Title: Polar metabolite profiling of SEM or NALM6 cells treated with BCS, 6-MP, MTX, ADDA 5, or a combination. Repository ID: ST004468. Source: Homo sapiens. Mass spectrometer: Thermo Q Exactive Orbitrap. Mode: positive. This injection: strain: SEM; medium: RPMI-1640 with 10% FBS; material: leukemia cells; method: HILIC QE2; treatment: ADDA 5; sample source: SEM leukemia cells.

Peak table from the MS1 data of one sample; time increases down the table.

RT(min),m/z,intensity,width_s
12.59,710.219,3.1e5,54
12.59,383.021,2.5e5,18
12.61,249.024,1.3e5,15
12.64,361.039,5.1e5,20
12.64,709.790,2.9e5,41
12.64,621.693,1.1e5,44
12.67,335.071,1.5e5,17
12.67,342.043,1.4e5,17
12.67,271.006,1.3e5,12
12.67,266.050,1.2e5,15
12.67,370.076,1.1e5,18
12.67,827.754,9.3e4,18
12.67,621.151,8.6e4,23
12.69,328.074,8.2e5,11
12.69,263.087,6.2e5,12
12.69,248.040,2.4e5,15
12.69,542.086,1.5e5,18
12.69,993.706,1.3e5,30
12.69,344.048,9.1e4,14
12.72,403.061,3.7e5,15
12.72,493.094,2.3e5,42
12.72,425.043,1.8e5,14
12.72,827.921,1.7e5,30
12.72,189.160,1.3e5,17
12.72,280.113,1.2e5,17
12.72,369.249,1.2e5,26
12.72,306.045,1.1e5,27
12.74,392.081,1.9e5,15
12.74,993.505,1.6e5,29
12.74,304.023,1.3e5,21
12.74,206.055,1.1e5,20
12.77,359.058,3.8e5,56
12.77,828.088,2.3e5,35
12.77,398.092,1.5e5,105
12.77,507.109,1.3e5,38
12.77,993.906,1.1e5,36
12.79,243.965,4.2e5,18
12.79,710.076,3.8e5,59
12.79,284.991,9.7e4,17
12.79,246.001,9.3e4,41
12.82,709.933,3.9e5,54
12.82,993.305,1.2e5,47
12.84,407.042,6.1e5,17
12.84,402.087,5.3e5,33
12.84,480.097,3.9e5,18
12.84,424.101,3.2e5,14
12.84,485.053,2.6e5,17
12.84,321.045,1.8e5,26
12.84,343.027,9.6e4,24
12.87,333.092,6.0e5,14
12.87,463.070,2.3e5,18
12.87,710.362,2.1e5,47
12.89,510.120,2.5e5,14
12.89,710.505,1.3e5,23
12.89,549.131,1.0e5,18
12.92,334.076,4.7e5,14
12.92,617.120,1.1e5,18
12.94,536.006,1.2e5,27
12.94,301.055,9.9e4,23
12.97,406.058,2.6e5,57
12.97,621.191,1.5e5,51
12.97,115.087,9.2e4,23
12.99,116.071,4.0e5,18
12.99,511.091,1.1e5,23
13.02,133.097,5.2e5,20
13.09,253.103,2.6e5,46
13.09,162.961,1.2e5,30
13.12,339.055,1.5e5,14
13.14,621.567,1.4e5,53
13.17,621.317,1.9e5,59
13.17,230.113,8.7e4,64
13.20,586.993,2.7e5,17
13.20,621.442,1.8e5,62
13.20,405.009,1.3e5,15
13.20,152.057,1.0e5,100
13.20,567.946,9.8e4,20
13.22,545.965,5.2e5,18
13.22,386.071,2.1e5,17
13.22,563.977,1.9e5,18
13.22,153.018,1.6e5,17
13.22,299.039,8.8e4,17
13.25,380.081,6.2e5,15
13.25,171.029,2.1e5,17
13.25,482.113,2.0e5,17
13.25,407.019,1.4e5,17
13.25,278.134,1.3e5,29
13.27,317.050,2.3e5,17
13.27,327.034,2.2e5,15
13.30,401.011,4.1e5,15
13.30,358.076,1.3e5,17
13.30,341.047,1.2e5,17
13.35,286.055,1.1e5,18
13.37,369.053,3.0e5,15
13.37,144.102,1.5e5,21
13.37,513.119,9.4e4,15
13.40,161.128,2.3e5,21
13.40,373.037,9.9e4,17
13.42,542.086,2.5e5,17
13.42,518.091,9.1e4,17
13.45,988.527,8.8e4,24
13.50,366.066,8.9e5,18
13.50,371.021,6.0e5,17
13.50,331.029,2.5e5,17
13.50,525.083,1.5e5,25
13.50,393.003,1.2e5,17
13.60,188.176,4.5e5,127
13.60,500.078,9.0e4,14
13.68,301.055,1.1e5,15
13.76,234.982,1.2e5,14
13.81,621.151,3.6e5,28
13.89,369.053,1.2e5,15
13.91,203.103,4.8e5,51
13.91,477.098,8.6e4,17
13.94,347.071,5.9e5,14
13.94,246.181,3.9e5,20
13.94,385.072,1.6e5,14
13.94,166.050,9.6e4,15
13.94,539.099,9.1e4,20
13.96,155.127,9.9e5,6
13.96,276.071,8.2e5,12
13.96,194.045,7.4e5,12
13.96,366.040,7.2e5,15
13.96,286.055,6.1e5,12
13.96,212.055,5.7e5,12
13.96,258.060,4.3e5,14
13.96,687.109,1.8e5,11
13.96,441.134,1.7e5,12
13.96,240.050,1.7e5,12
13.96,176.034,1.1e5,12
13.96,222.039,9.9e4,11
13.96,382.014,9.5e4,14
13.96,73.902,8.8e4,6
13.99,388.022,2.2e5,17
13.99,464.007,2.0e5,17
13.99,474.085,2.0e5,52
13.99,407.054,1.2e5,15
13.99,425.139,8.6e4,12
14.01,714.641,1.3e5,11
14.09,518.089,1.1e5,18
14.11,130.086,9.8e5,22
14.11,147.113,9.1e5,20
14.11,403.047,1.3e5,21
14.14,154.124,1.2e5,22
14.17,177.109,1.4e5,22
14.17,90.095,1.0e5,22
14.19,199.091,1.3e5,17
14.19,248.124,9.1e4,91
14.27,714.725,9.9e4,28
14.29,507.055,1.9e5,19
14.50,417.040,1.0e5,14
14.53,349.039,1.1e5,21
14.55,366.066,2.0e5,23
14.55,70.065,1.8e5,9
14.55,371.021,1.6e5,20
14.58,603.141,1.8e5,20
14.60,185.118,9.8e4,11
14.63,779.517,9.2e4,15
14.65,175.113,3.8e5,27
14.65,70.065,2.7e5,20
14.65,116.071,2.5e5,29
14.65,175.109,1.5e5,34
14.68,158.092,1.0e6,24
14.68,197.101,8.7e5,23
14.68,184.124,7.1e5,26
14.68,130.097,6.8e5,26
14.68,122.096,4.8e5,257
14.68,219.083,4.0e5,23
14.68,185.119,1.4e5,23
14.68,428.036,1.0e5,18
14.70,176.116,7.6e5,26
14.70,207.109,3.1e5,24
14.70,167.104,2.9e5,23
14.70,184.130,2.8e5,26
14.70,175.125,2.5e5,20
14.70,175.129,1.8e5,24
14.70,179.090,1.4e5,24
14.70,238.115,1.3e5,21
14.70,229.091,1.3e5,24
14.70,253.096,8.9e4,26
14.70,219.109,8.6e4,20
14.73,157.108,1.3e5,26
14.73,75.075,1.0e5,23
14.75,800.118,2.5e5,17
14.78,138.105,2.2e5,23
14.83,136.062,3.6e5,144
14.88,543.047,1.1e5,20
14.91,521.064,3.0e5,20
14.96,518.089,1.5e5,24
15.03,159.076,1.5e5,46
15.14,149.023,1.0e6,45
15.58,218.186,1.2e5,136
15.71,147.076,1.0e5,67
15.78,129.066,1.0e5,64
15.81,149.023,1.0e6,11
15.86,434.956,2.2e5,20
15.89,456.938,4.1e5,23
15.89,430.000,2.6e5,19
15.89,554.904,9.0e4,20
15.89,478.920,8.9e4,20
15.99,172.133,1.2e5,481
16.04,89.071,1.4e5,129
16.07,276.195,1.0e6,534
16.07,189.087,9.7e4,34
16.09,339.264,1.6e5,163
16.12,149.023,1.1e6,28
16.12,207.098,1.2e5,36
16.22,128.954,8.3e5,91
16.35,236.124,5.0e5,33
16.35,206.114,2.7e5,36
16.46,798.997,1.2e5,31
16.48,128.954,8.8e5,6
16.61,128.954,9.3e5,8
16.64,159.149,8.6e4,437
16.66,224.979,9.8e4,200
16.77,128.953,1.1e6,9
16.79,88.076,7.8e5,276
16.90,128.953,1.0e6,11
17.10,177.087,1.9e5,36
17.26,164.103,5.2e5,64
17.31,163.112,1.3e5,468
17.70,165.080,8.7e4,19
17.72,149.023,1.1e6,73
17.72,142.939,2.1e5,211
17.75,166.084,1.0e5,29
17.77,297.960,1.1e5,152
17.80,222.911,8.9e4,109
17.83,374.903,1.5e5,129
17.85,165.080,9.7e4,25
17.88,135.076,2.3e5,34
17.93,119.086,3.2e5,211
18.03,143.040,1.6e5,229
18.03,105.066,9.3e4,34
18.21,164.921,6.2e5,144
18.21,144.927,3.3e5,67
18.21,440.943,1.1e5,29
18.24,120.972,8.7e4,109
18.27,296.925,1.6e5,96
18.27,218.949,9.2e4,36
18.29,186.944,3.9e5,67
18.29,164.930,1.5e5,135
18.29,202.922,1.3e5,40
18.32,204.913,3.2e5,23
18.32,226.936,3.1e5,19
18.32,292.908,3.0e5,12
18.32,270.884,1.9e5,14
18.32,250.891,1.0e5,19
18.34,310.877,2.3e5,11
18.34,358.879,2.1e5,9
18.34,464.844,2.0e5,8
18.34,376.848,1.7e5,9
18.34,398.872,1.5e5,9
18.34,416.840,1.3e5,9
18.34,290.884,1.1e5,12
18.34,530.814,1.1e5,5
18.34,482.811,8.9e4,8
18.47,129.139,5.7e5,169
18.52,84.963,2.0e5,6
18.52,286.927,1.1e5,10
18.54,753.744,1.3e5,6
18.54,199.144,1.0e5,437
18.57,135.102,8.7e5,317
18.57,147.168,1.9e5,22
18.57,89.060,1.6e5,350
18.59,708.310,2.4e5,7
18.59,213.146,2.0e5,12
18.59,75.100,1.0e5,223
18.62,420.318,1.5e5,10
18.64,292.876,1.1e6,32
18.64,802.782,8.6e5,22
18.64,128.914,8.4e5,9
18.64,158.165,7.9e5,88
18.64,84.963,4.9e5,10
18.64,633.849,4.5e5,25
18.64,404.886,4.0e5,25
18.64,89.107,1.2e5,10
18.66,571.849,5.5e5,28
18.66,128.969,5.5e5,20
18.66,169.949,5.4e5,30
18.66,128.964,4.8e5,10
18.66,438.832,4.8e5,20
18.66,128.938,4.2e5,29
18.66,783.775,3.8e5,20
18.66,294.873,3.6e5,32
18.66,128.933,3.5e5,22
18.66,761.793,3.2e5,20
18.66,908.744,3.1e5,22
18.66,504.804,3.1e5,28
18.66,781.301,3.0e5,26
18.66,226.904,2.7e5,29
18.66,400.837,2.6e5,23
18.66,70.315,1.8e5,13
18.66,84.970,1.4e5,12
18.69,866.758,1.0e6,17
18.69,625.785,9.4e5,16
18.69,128.992,7.9e5,32
18.69,740.782,7.5e5,20
18.69,466.855,6.0e5,12
18.69,637.795,5.6e5,23
18.69,815.746,4.1e5,13
18.69,837.717,3.9e5,19
18.69,657.301,3.3e5,22
18.69,739.311,2.9e5,25
18.69,865.283,2.7e5,23
18.69,678.812,2.6e5,22
18.69,464.856,2.4e5,23
18.69,544.798,2.2e5,10
18.69,462.877,2.1e5,23
18.69,770.811,2.1e5,10
18.69,940.250,2.0e5,14
18.69,527.885,1.8e5,14
18.71,234.929,9.3e5,29
18.71,833.783,9.3e5,25
18.71,875.772,9.0e5,23
18.71,274.922,8.8e5,29
18.71,959.755,8.5e5,20
18.71,678.767,7.3e5,17
18.71,659.776,7.3e5,22
18.71,610.863,6.8e5,28
18.71,939.748,6.8e5,13
18.71,157.083,6.5e5,29
18.71,813.773,6.4e5,20
18.71,340.898,5.7e5,25
18.71,979.764,5.5e5,19
18.71,751.772,5.2e5,19
18.71,697.319,5.1e5,13
18.71,758.817,4.5e5,9
18.71,835.754,3.6e5,25
18.71,302.904,3.1e5,32
18.71,938.276,2.9e5,9
18.71,235.012,2.0e5,30
18.71,80.085,1.8e5,25
18.71,72.757,1.7e5,25
18.71,82.026,1.4e5,13
18.71,84.532,1.3e5,12
18.71,95.217,1.3e5,17
18.71,70.753,1.2e5,16
18.71,91.420,1.2e5,10
18.74,645.809,1.0e6,23
18.74,895.783,9.1e5,16
18.74,656.801,8.8e5,25
18.74,948.763,8.6e5,17
18.74,729.791,8.2e5,25
18.74,625.801,7.4e5,16
18.74,824.765,5.9e5,7
18.74,910.721,5.8e5,14
18.74,817.718,5.5e5,17
18.74,793.763,4.9e5,20
18.74,700.765,4.5e5,14
18.74,876.274,4.4e5,20
18.74,413.265,4.1e5,28
18.74,393.863,3.9e5,14
18.74,941.719,3.8e5,10
18.74,877.744,3.8e5,20
18.74,919.737,3.2e5,22
18.74,722.778,2.7e5,25
18.74,72.758,2.6e5,22
18.74,708.311,2.6e5,7
18.74,520.339,2.4e5,23
18.74,334.865,2.4e5,35
18.74,686.328,2.2e5,16
18.74,761.291,2.0e5,16
18.74,77.642,1.9e5,14
18.74,100.752,1.1e5,12
18.76,950.737,1.1e6,23
18.76,870.700,1.1e6,23
18.76,769.809,1.1e6,23
18.76,811.801,1.0e6,19
18.76,583.810,9.8e5,16
18.76,572.805,8.6e5,16
18.76,886.763,8.5e5,17
18.76,771.782,7.8e5,23
18.76,711.754,7.7e5,25
18.76,667.792,6.8e5,25
18.76,398.884,5.9e5,25
18.76,932.701,5.9e5,25
18.76,398.840,5.9e5,32
18.76,316.920,5.4e5,25
18.76,528.854,5.2e5,19
18.76,918.266,3.7e5,16
18.76,943.683,3.5e5,12
18.76,613.338,3.5e5,12
18.76,559.854,3.5e5,19
18.76,750.300,3.4e5,16
18.76,616.813,3.0e5,25
18.76,315.936,2.9e5,23
18.76,972.720,2.9e5,22
18.76,317.915,2.7e5,28
18.76,590.855,2.5e5,16
18.76,248.931,2.5e5,30
18.76,615.310,2.4e5,14
18.76,634.847,1.8e5,14
18.76,647.782,1.5e5,14
18.76,77.640,1.5e5,23
18.76,98.310,1.4e5,10
18.78,727.819,1.1e6,22
18.78,550.838,1.1e6,19
18.78,643.837,1.1e6,23
18.78,791.791,1.0e6,22
18.78,853.791,8.9e5,17
18.78,497.855,7.0e5,13
